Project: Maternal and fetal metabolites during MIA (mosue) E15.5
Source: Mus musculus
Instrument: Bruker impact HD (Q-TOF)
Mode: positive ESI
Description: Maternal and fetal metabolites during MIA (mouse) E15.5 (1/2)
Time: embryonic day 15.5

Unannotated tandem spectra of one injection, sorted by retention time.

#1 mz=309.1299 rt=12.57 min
121.0272 : 8; 135.0554 : 9; 152.9747 : 5; 152.9914 : 6; 158.0880 : 5; 233.1087 : 7; 271.1624 : 6; 274.0901 : 5; 288.0621 : 11; 289.0872 : 6; 307.1570 : 13; 307.1898 : 10; 307.2354 : 6; 309.1315 : 100

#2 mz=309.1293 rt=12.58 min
123.0411 : 13; 165.0037 : 12; 165.1578 : 11; 181.0580 : 11; 242.0090 : 10; 250.0247 : 12; 272.0737 : 14; 275.1650 : 10; 279.1165 : 16; 307.0759 : 11; 307.1692 : 19; 307.2020 : 25; 307.3134 : 10; 309.1263 : 100

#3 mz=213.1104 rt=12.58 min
96.0795 : 10; 130.0838 : 15; 135.1166 : 9; 143.9813 : 9; 170.1959 : 7; 198.0864 : 11; 213.1126 : 100

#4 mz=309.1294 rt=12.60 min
93.0699 : 5; 95.0848 : 5; 101.0728 : 7; 116.0496 : 8; 121.0292 : 6; 154.0164 : 8; 167.0121 : 5; 181.0156 : 7; 195.1391 : 8; 243.1115 : 6; 265.1824 : 8; 291.1137 : 6; 306.8994 : 9; 309.1300 : 100

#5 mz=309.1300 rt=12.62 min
90.9751 : 5; 195.0955 : 6; 240.9023 : 6; 242.0989 : 6; 244.0724 : 7; 270.2760 : 4; 275.1236 : 6; 307.1634 : 5; 307.1885 : 18; 309.1327 : 100

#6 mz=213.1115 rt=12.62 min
121.0328 : 5; 122.0582 : 9; 125.0923 : 9; 151.1052 : 12; 171.0853 : 5; 173.0945 : 7; 195.1289 : 10; 198.1094 : 5; 213.1108 : 100

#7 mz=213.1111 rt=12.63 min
111.0339 : 92; 128.1188 : 73; 131.0287 : 65; 132.9601 : 100; 183.0883 : 65; 185.0877 : 92; 196.0643 : 100; 211.0977 : 81

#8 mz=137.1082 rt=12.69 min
79.0209 : 32; 94.9030 : 6; 137.1090 : 100

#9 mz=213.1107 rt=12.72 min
137.0609 : 7; 157.1036 : 8; 173.0929 : 10; 174.1103 : 13; 180.1036 : 5; 195.1419 : 9; 213.1125 : 100

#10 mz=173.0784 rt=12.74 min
114.0664 : 6; 130.0629 : 11; 158.0600 : 6; 169.9557 : 5; 173.0787 : 100

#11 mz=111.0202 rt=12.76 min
88.0039 : 54; 89.0054 : 20; 97.0093 : 100; 101.0140 : 33; 106.0158 : 29; 109.0197 : 59

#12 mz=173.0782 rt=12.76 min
112.1088 : 4; 113.0280 : 3; 114.0745 : 4; 130.0618 : 28; 130.0898 : 3; 158.0819 : 4; 173.0779 : 100

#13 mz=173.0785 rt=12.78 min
98.9995 : 4; 113.0990 : 5; 130.0592 : 17; 131.0476 : 2; 131.0691 : 4; 144.9411 : 5; 173.0777 : 100

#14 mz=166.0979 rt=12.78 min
84.0403 : 5; 108.0445 : 3; 110.0484 : 6; 115.9598 : 5; 124.0890 : 80; 125.0720 : 12; 125.0902 : 14; 126.0671 : 8; 126.0994 : 4; 148.0927 : 12; 150.0662 : 5; 166.0999 : 100

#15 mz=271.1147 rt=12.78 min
119.0871 : 8; 134.9868 : 10; 148.0903 : 9; 153.0405 : 11; 189.0834 : 9; 190.1072 : 8; 190.9048 : 8; 214.1170 : 7; 230.1448 : 15; 237.0664 : 10; 253.9327 : 10; 254.2454 : 7; 255.0833 : 10; 271.1134 : 100

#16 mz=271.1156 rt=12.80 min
101.0509 : 7; 131.0590 : 13; 135.0041 : 10; 136.0878 : 16; 148.0795 : 8; 163.0234 : 14; 166.0507 : 9; 188.1115 : 11; 230.1434 : 13; 230.1802 : 9; 267.1882 : 12; 271.1153 : 100

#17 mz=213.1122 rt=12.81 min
85.0565 : 48; 88.0741 : 81; 130.0845 : 96; 152.1032 : 74; 156.1394 : 78; 164.9177 : 100; 168.1035 : 63

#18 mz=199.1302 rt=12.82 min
157.1802 : 10; 183.0445 : 7; 199.1304 : 100

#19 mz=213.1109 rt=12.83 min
130.0844 : 9; 172.0702 : 5; 194.0756 : 7; 195.1321 : 13; 213.1132 : 100

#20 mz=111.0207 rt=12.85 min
82.9416 : 52; 88.0051 : 56; 91.0091 : 52; 97.0125 : 62; 100.0144 : 36; 106.0134 : 56; 107.0137 : 52; 109.0236 : 38; 111.0210 : 100

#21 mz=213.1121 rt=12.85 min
94.0612 : 6; 131.0915 : 6; 132.0886 : 6; 141.9624 : 5; 142.0786 : 5; 195.1310 : 14; 213.1098 : 100

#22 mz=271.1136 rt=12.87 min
149.0940 : 6; 158.1900 : 11; 186.1033 : 10; 187.1001 : 5; 194.0693 : 11; 214.1309 : 6; 229.9319 : 9; 230.1221 : 13; 254.1111 : 11; 266.0537 : 8; 271.1173 : 100

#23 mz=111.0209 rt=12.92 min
82.9353 : 7; 88.0046 : 55; 89.0051 : 15; 97.0101 : 100; 98.0053 : 12; 100.0116 : 36; 100.9494 : 7; 102.8860 : 9; 105.9807 : 14; 106.0018 : 9; 106.0156 : 14; 109.0195 : 13

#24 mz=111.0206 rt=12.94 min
88.0044 : 51; 97.0103 : 100; 98.0056 : 38; 101.0160 : 20; 106.0146 : 67; 107.0162 : 15; 109.0186 : 95

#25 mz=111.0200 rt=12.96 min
79.0006 : 21; 89.0058 : 17; 95.0784 : 24; 97.0089 : 100; 98.0127 : 30; 101.9503 : 17; 106.0162 : 48; 107.0125 : 34

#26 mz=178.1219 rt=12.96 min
101.0088 : 13; 119.0484 : 34; 135.9852 : 5; 138.0898 : 11; 160.0627 : 29; 162.1134 : 10; 178.1248 : 100

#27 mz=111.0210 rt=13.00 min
88.0046 : 56; 97.0093 : 100; 98.0093 : 41; 103.9832 : 18; 106.0143 : 23; 107.0119 : 18

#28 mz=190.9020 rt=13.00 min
107.0585 : 46; 108.9059 : 26; 114.0232 : 39; 123.9721 : 51; 125.0702 : 51; 140.9884 : 26; 148.1121 : 29; 149.9357 : 100; 150.0741 : 16; 167.9624 : 29; 173.1058 : 39

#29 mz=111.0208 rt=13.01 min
88.0045 : 71; 97.0113 : 88; 98.0069 : 33; 106.0162 : 100; 107.0155 : 35; 109.0165 : 20

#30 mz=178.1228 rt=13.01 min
107.0633 : 6; 137.0985 : 11; 160.1066 : 17; 178.1246 : 100

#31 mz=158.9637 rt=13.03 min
90.9777 : 100; 99.0783 : 5; 116.9746 : 6; 123.1202 : 6; 132.0703 : 6; 135.9841 : 5; 137.0265 : 8; 149.0710 : 8

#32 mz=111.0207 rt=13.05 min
83.9999 : 27; 87.0070 : 23; 88.0033 : 100; 97.0079 : 41; 98.0093 : 56; 100.9531 : 15; 106.0151 : 38; 107.0155 : 23

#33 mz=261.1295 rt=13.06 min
90.9788 : 12; 132.9969 : 16; 151.1147 : 9; 172.9886 : 9; 177.0663 : 10; 187.0736 : 19; 189.0917 : 14; 194.0146 : 12; 198.9559 : 14; 201.0694 : 13; 202.1187 : 8; 245.0749 : 13; 245.1516 : 15; 261.1309 : 100

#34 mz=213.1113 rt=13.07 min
97.0566 : 72; 111.1149 : 94; 153.0873 : 81; 182.1568 : 44; 191.0177 : 75; 195.1207 : 100; 210.7569 : 100

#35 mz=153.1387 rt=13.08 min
84.0426 : 3; 95.0837 : 2; 96.0447 : 1; 134.1051 : 2; 153.1384 : 100

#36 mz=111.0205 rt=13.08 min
83.9963 : 22; 88.0054 : 100; 89.0041 : 21; 90.0028 : 29; 95.0605 : 19; 97.0104 : 99; 106.0154 : 43; 107.0113 : 34; 108.1174 : 29; 108.9932 : 23; 109.0794 : 20

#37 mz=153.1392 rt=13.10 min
94.0236 : 1; 97.0084 : 2; 110.0712 : 2; 112.0031 : 1; 113.1099 : 3; 121.0187 : 2; 124.0862 : 1; 134.0927 : 1; 153.1387 : 100

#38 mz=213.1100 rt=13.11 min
104.9641 : 8; 110.0580 : 7; 145.0412 : 7; 170.1905 : 5; 172.0750 : 5; 174.0988 : 9; 175.1093 : 6; 186.0677 : 7; 213.1124 : 100

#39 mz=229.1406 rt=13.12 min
90.9761 : 3; 119.9748 : 6; 120.9723 : 3; 145.9520 : 4; 149.0721 : 3; 162.9951 : 3; 163.9654 : 4; 186.9805 : 7; 187.0899 : 4; 188.9778 : 3; 189.1141 : 3; 211.1267 : 3; 212.1316 : 3; 229.1401 : 100

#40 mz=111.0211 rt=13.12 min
79.9984 : 34; 88.0060 : 61; 97.0097 : 100; 106.0152 : 87; 107.0131 : 39; 109.0184 : 45

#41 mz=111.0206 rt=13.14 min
88.0036 : 38; 97.0092 : 100; 100.0105 : 60; 101.0125 : 20; 106.0153 : 61; 107.0117 : 68

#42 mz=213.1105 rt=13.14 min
107.9226 : 5; 119.0608 : 8; 130.0853 : 6; 170.0827 : 6; 175.0876 : 4; 213.1125 : 100

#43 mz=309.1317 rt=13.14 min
90.9779 : 14; 126.0768 : 6; 128.1074 : 7; 140.9724 : 6; 151.0339 : 6; 163.0735 : 5; 203.0249 : 4; 228.1154 : 5; 238.1107 : 5; 242.9245 : 4; 275.2597 : 4; 307.1686 : 5; 307.1979 : 8; 309.1297 : 100

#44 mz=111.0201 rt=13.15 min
88.0049 : 83; 89.0016 : 28; 97.0096 : 97; 98.0067 : 26; 100.0115 : 38; 100.9488 : 50; 106.0157 : 100; 107.0119 : 26

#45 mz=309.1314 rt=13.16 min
90.9781 : 6; 156.1032 : 6; 182.0996 : 6; 190.1108 : 6; 212.0173 : 8; 222.1360 : 9; 229.1722 : 6; 242.9183 : 7; 246.0547 : 6; 259.0622 : 6; 265.0910 : 7; 307.1796 : 6; 307.2502 : 6; 309.1317 : 100

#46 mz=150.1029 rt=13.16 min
80.9457 : 8; 82.9457 : 5; 121.0910 : 12; 132.1036 : 10; 133.0753 : 6; 134.0662 : 8; 150.1016 : 100

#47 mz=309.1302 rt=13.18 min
171.0626 : 11; 184.8704 : 6; 209.0716 : 7; 213.1143 : 11; 232.0829 : 7; 240.8979 : 8; 265.0562 : 9; 265.1381 : 17; 307.1825 : 11; 307.2140 : 10; 309.1286 : 100

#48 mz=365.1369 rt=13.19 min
80.9472 : 4; 90.9735 : 4; 151.0948 : 3; 158.9651 : 4; 169.1007 : 5; 191.0744 : 4; 192.1786 : 3; 224.1169 : 3; 254.9974 : 4; 277.1442 : 3; 323.3194 : 3; 342.7226 : 4; 363.2769 : 3; 365.1332 : 100

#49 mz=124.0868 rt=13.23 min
107.0585 : 1; 124.0870 : 100

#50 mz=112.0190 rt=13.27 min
89.0008 : 26; 96.0720 : 23; 96.9610 : 24; 97.0093 : 89; 99.0058 : 21; 106.0148 : 100; 107.0115 : 47; 108.0152 : 30; 108.8683 : 12; 112.0170 : 33

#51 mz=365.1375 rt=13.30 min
158.9586 : 3; 199.1135 : 4; 226.9497 : 11; 249.1021 : 4; 263.0455 : 5; 305.1278 : 4; 322.2354 : 2; 363.1744 : 9; 365.1332 : 100

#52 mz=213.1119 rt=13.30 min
91.0546 : 10; 130.0872 : 30; 145.0059 : 7; 195.1368 : 11; 196.0813 : 11; 199.1215 : 14; 213.1117 : 100

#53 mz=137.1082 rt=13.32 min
79.0234 : 6; 96.0563 : 11; 96.0872 : 16; 116.9699 : 14; 124.0672 : 5; 137.1090 : 100

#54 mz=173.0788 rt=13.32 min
117.9799 : 5; 130.0650 : 12; 156.0306 : 5; 157.0593 : 3; 163.9791 : 5; 173.0800 : 100

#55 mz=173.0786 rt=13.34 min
130.0622 : 18; 149.0183 : 7; 158.0683 : 5; 173.0786 : 100

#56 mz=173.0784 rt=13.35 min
113.0671 : 3; 130.0605 : 8; 173.0786 : 100

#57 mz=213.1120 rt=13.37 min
113.0169 : 8; 127.0299 : 5; 130.0825 : 14; 143.9994 : 7; 172.9881 : 6; 173.0861 : 4; 173.1071 : 4; 182.0603 : 8; 187.1227 : 6; 188.9939 : 8; 197.0953 : 5; 199.1137 : 8; 213.1126 : 100

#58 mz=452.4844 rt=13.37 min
151.0762 : 2; 164.0750 : 2; 200.2039 : 7; 227.1006 : 3; 228.2339 : 11; 228.9992 : 2; 280.8763 : 2; 326.3404 : 5; 381.3179 : 3; 406.3614 : 2; 439.3069 : 2; 449.2967 : 2; 450.4638 : 3; 452.4838 : 100

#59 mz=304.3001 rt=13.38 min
91.0556 : 18; 101.0732 : 8; 109.1093 : 7; 159.0002 : 5; 162.1164 : 6; 212.1281 : 4; 212.2446 : 15; 219.1788 : 6; 262.9100 : 6; 272.1205 : 6; 283.9886 : 7; 302.2719 : 5; 302.2985 : 6; 304.3018 : 100

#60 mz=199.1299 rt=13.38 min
90.9749 : 12; 117.0603 : 8; 139.0831 : 11; 156.1796 : 9; 157.0739 : 7; 158.9643 : 8; 178.8497 : 11; 182.1038 : 15; 185.1054 : 7; 199.1324 : 100

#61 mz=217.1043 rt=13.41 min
80.9484 : 8; 135.0889 : 5; 137.0935 : 6; 173.1316 : 4; 175.0867 : 3; 175.1081 : 3; 176.9565 : 3; 179.9502 : 4; 192.9905 : 4; 203.1198 : 4; 214.9021 : 4; 217.1048 : 100

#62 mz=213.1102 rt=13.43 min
130.0566 : 7; 130.0875 : 7; 131.0463 : 7; 131.0854 : 5; 153.0997 : 9; 154.9583 : 5; 155.0746 : 8; 192.0274 : 3; 195.1328 : 8; 199.1372 : 9; 213.1125 : 100

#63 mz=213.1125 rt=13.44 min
97.0896 : 16; 119.0528 : 25; 130.0887 : 84; 170.1919 : 13; 196.0800 : 12; 213.1165 : 100

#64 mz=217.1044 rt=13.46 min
80.9480 : 11; 90.9769 : 9; 160.0962 : 3; 162.1155 : 5; 174.0920 : 3; 175.0961 : 4; 177.1000 : 4; 200.1193 : 3; 217.1048 : 100

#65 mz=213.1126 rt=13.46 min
82.0267 : 9; 129.0495 : 8; 130.0871 : 18; 139.0882 : 7; 147.0148 : 9; 153.1102 : 6; 173.0954 : 11; 179.0997 : 8; 184.0872 : 9; 213.1128 : 100

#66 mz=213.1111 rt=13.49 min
129.0504 : 10; 179.1064 : 6; 181.0789 : 8; 190.0007 : 7; 198.0866 : 11; 213.1139 : 100

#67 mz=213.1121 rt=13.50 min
117.0725 : 9; 130.0870 : 23; 147.0778 : 4; 171.0193 : 10; 171.1025 : 7; 195.1305 : 6; 197.1092 : 7; 213.1124 : 100

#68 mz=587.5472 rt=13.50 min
125.0676 : 2; 130.0024 : 2; 262.2500 : 2; 282.2423 : 2; 298.9804 : 3; 312.8251 : 3; 321.2024 : 2; 332.1447 : 2; 339.2264 : 2; 348.2599 : 1; 544.9907 : 2; 564.9642 : 2; 586.0231 : 4; 587.5510 : 100

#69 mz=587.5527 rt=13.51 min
168.0598 : 2; 212.1303 : 1; 226.9495 : 1; 262.2571 : 2; 283.0972 : 2; 384.8301 : 1; 397.3391 : 1; 400.3231 : 2; 539.4821 : 1; 571.4407 : 1; 585.0432 : 1; 585.5275 : 2; 586.0332 : 1; 587.5487 : 100

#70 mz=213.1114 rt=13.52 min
121.9688 : 6; 130.0858 : 9; 172.0886 : 4; 173.1001 : 7; 181.0644 : 5; 190.9807 : 6; 213.1101 : 100

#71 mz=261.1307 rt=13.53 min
124.0900 : 16; 161.0680 : 16; 174.1067 : 22; 189.1093 : 17; 194.0130 : 16; 198.9475 : 20; 200.1007 : 14; 207.1208 : 15; 218.1262 : 16; 230.8929 : 14; 238.0020 : 17; 238.8790 : 20; 242.0992 : 14; 261.1275 : 100

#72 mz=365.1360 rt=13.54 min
81.0719 : 5; 88.9140 : 6; 90.9779 : 15; 124.0887 : 4; 162.9978 : 5; 186.0823 : 6; 223.7749 : 5; 226.9521 : 7; 317.0950 : 2; 348.1602 : 5; 363.1721 : 6; 363.2174 : 5; 363.2866 : 6; 365.1361 : 100

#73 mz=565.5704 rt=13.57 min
264.2674 : 15; 281.2927 : 14; 282.2437 : 10; 282.2786 : 68; 283.2839 : 8; 309.3308 : 10; 310.3109 : 79; 311.3132 : 20; 327.3366 : 20; 328.3573 : 9; 548.5311 : 8; 563.3675 : 9; 563.4025 : 8; 565.5702 : 100

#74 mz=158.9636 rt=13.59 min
90.9771 : 100; 135.9768 : 4; 158.9619 : 4

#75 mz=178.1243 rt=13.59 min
91.0541 : 10; 119.0500 : 10; 137.1093 : 5; 138.1033 : 6; 139.0977 : 7; 160.0416 : 7; 161.1093 : 8; 178.1239 : 100

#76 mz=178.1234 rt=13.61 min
94.8976 : 5; 101.0014 : 3; 119.0506 : 5; 124.0815 : 5; 132.0815 : 5; 136.0965 : 6; 149.9307 : 5; 150.1031 : 6; 164.0908 : 5; 178.1243 : 100

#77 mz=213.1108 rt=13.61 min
84.0900 : 7; 119.0579 : 6; 121.0778 : 8; 129.9754 : 9; 131.0911 : 7; 172.0855 : 7; 174.1000 : 6; 195.1159 : 8; 213.1143 : 100

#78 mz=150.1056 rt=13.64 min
83.0622 : 9; 108.9020 : 5; 114.0958 : 16; 118.9648 : 12; 123.0916 : 15; 134.0704 : 9; 136.0991 : 6; 150.1091 : 100

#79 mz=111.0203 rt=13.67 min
83.0612 : 25; 88.0054 : 23; 89.0042 : 27; 97.0113 : 100; 98.0054 : 18; 100.0146 : 21; 100.9469 : 17; 106.0126 : 31; 109.0209 : 44

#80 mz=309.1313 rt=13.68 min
95.0831 : 7; 107.9669 : 10; 133.1035 : 11; 181.1783 : 6; 213.1428 : 11; 251.1399 : 16; 268.9942 : 6; 269.1190 : 12; 274.0900 : 10; 292.9805 : 9; 307.1509 : 7; 307.1874 : 24; 307.2877 : 10; 309.1280 : 100

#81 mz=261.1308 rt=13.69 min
144.9445 : 11; 147.0276 : 9; 161.0947 : 13; 164.9363 : 14; 178.1234 : 14; 203.1273 : 19; 210.8804 : 11; 230.0445 : 11; 238.0060 : 27; 240.0023 : 16; 243.8841 : 10; 259.1226 : 14; 259.1600 : 23; 261.1310 : 100

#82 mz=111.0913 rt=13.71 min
83.0817 : 5; 89.0233 : 4; 97.0090 : 16; 100.0165 : 14; 105.9689 : 10; 106.0102 : 8; 109.0187 : 13; 109.0948 : 4; 111.0927 : 100

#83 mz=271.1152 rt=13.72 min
124.0880 : 5; 134.9932 : 6; 171.0759 : 8; 172.0889 : 7; 174.0683 : 7; 184.0912 : 7; 230.1342 : 7; 243.1844 : 11; 252.0733 : 11; 254.1170 : 16; 269.2119 : 17; 271.1141 : 100

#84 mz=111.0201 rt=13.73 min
88.0071 : 38; 97.0120 : 100; 100.0095 : 51; 101.1287 : 37; 105.9330 : 38; 106.0140 : 23; 109.0199 : 43; 111.0214 : 58

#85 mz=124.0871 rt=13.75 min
123.0912 : 14; 123.9639 : 3; 124.0399 : 1; 124.0868 : 100

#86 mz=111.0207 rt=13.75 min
83.0624 : 14; 88.0043 : 90; 89.0040 : 27; 96.9961 : 24; 97.0114 : 75; 98.0091 : 57; 100.9489 : 19; 106.0163 : 100; 107.0132 : 17

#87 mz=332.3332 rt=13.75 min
80.9486 : 7; 107.9740 : 7; 230.9650 : 7; 240.2718 : 8; 244.2050 : 8; 267.0641 : 8; 284.2898 : 9; 289.1550 : 6; 293.1994 : 8; 314.0910 : 9; 314.1472 : 7; 330.2458 : 9; 330.6894 : 4; 332.3326 : 100

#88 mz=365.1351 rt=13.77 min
90.9763 : 8; 147.1132 : 4; 158.9626 : 3; 163.0003 : 7; 167.1478 : 3; 226.9508 : 14; 243.0984 : 7; 255.0880 : 3; 257.0347 : 3; 305.2067 : 3; 307.2223 : 3; 326.9950 : 3; 361.7730 : 4; 365.1393 : 100

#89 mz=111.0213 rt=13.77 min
87.0669 : 20; 97.0134 : 100; 106.0133 : 50; 107.0111 : 23

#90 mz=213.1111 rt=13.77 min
109.0780 : 9; 130.0871 : 11; 167.1642 : 9; 171.1164 : 8; 172.0762 : 8; 197.0756 : 9; 197.1099 : 6; 213.1128 : 100

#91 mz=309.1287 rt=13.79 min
98.0689 : 6; 149.8419 : 6; 160.0574 : 5; 188.1101 : 5; 215.0517 : 8; 225.2161 : 5; 227.1319 : 5; 240.9662 : 8; 251.1402 : 7; 263.1229 : 11; 268.9931 : 11; 269.0196 : 6; 307.1758 : 14; 309.1305 : 100
